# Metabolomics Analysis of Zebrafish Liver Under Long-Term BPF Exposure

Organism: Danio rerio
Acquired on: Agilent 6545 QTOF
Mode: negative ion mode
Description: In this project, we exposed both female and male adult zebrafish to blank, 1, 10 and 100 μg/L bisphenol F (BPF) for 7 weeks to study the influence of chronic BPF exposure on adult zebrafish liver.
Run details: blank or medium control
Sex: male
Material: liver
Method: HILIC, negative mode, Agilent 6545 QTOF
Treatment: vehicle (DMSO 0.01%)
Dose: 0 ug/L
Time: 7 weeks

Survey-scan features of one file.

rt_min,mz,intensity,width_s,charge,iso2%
0.21,119.0,1.2e4,17,-,-
0.56,119.0,1.2e4,6,-,-
0.59,103.0,9.9e2,6,-,-
0.61,311.1,9.1e2,4,-,-
0.61,270.9,6.6e2,4,-,-
0.62,157.1,4.3e2,6,-,-
0.64,143.1,4.7e2,11,-,-
0.67,77.0,8.8e2,67,-,-
0.69,311.1,8.7e2,7,-,-
0.74,89.0,8.1e2,17,-,-
0.74,157.1,4.3e2,5,-,-
0.76,97.0,6.8e2,19,-,-
0.76,154.9,5.2e2,15,-,-
0.77,169.1,6.6e2,17,-,-
0.77,83.0,6.3e2,17,-,-
0.79,171.0,7.4e2,17,-,-
0.79,250.0,6.9e2,28,-,-
0.79,157.1,4.6e2,5,-,-
0.81,336.9,1.3e3,16,-,-
0.82,173.0,3.1e3,17,-,-
0.82,104.0,1.8e3,20,-,-
0.82,208.9,8.2e2,15,-,-
0.82,258.9,4.5e2,15,-,-
0.89,143.1,4.7e2,8,-,-
0.91,509.3,9.4e4,6,1,4
0.91,507.3,1.2e3,5,-,-
0.91,489.3,9.2e2,7,-,-
0.91,495.3,6.1e2,6,-,-
0.92,865.5,2.4e5,5,1,14
0.92,473.3,1.3e4,6,1,4
0.92,298.9,2.4e3,6,-,-
0.92,535.3,1.5e3,5,1,-
0.92,771.6,6.1e2,5,-,-
0.92,337.2,5.1e2,6,-,-
0.94,311.2,7.3e3,7,1,-
0.94,325.2,6.4e3,8,1,-
0.94,328.2,4.1e3,4,-,-
0.94,339.2,4.0e3,7,1,-
0.94,265.1,3.3e3,8,-,-
0.94,793.6,1.0e3,6,-,-
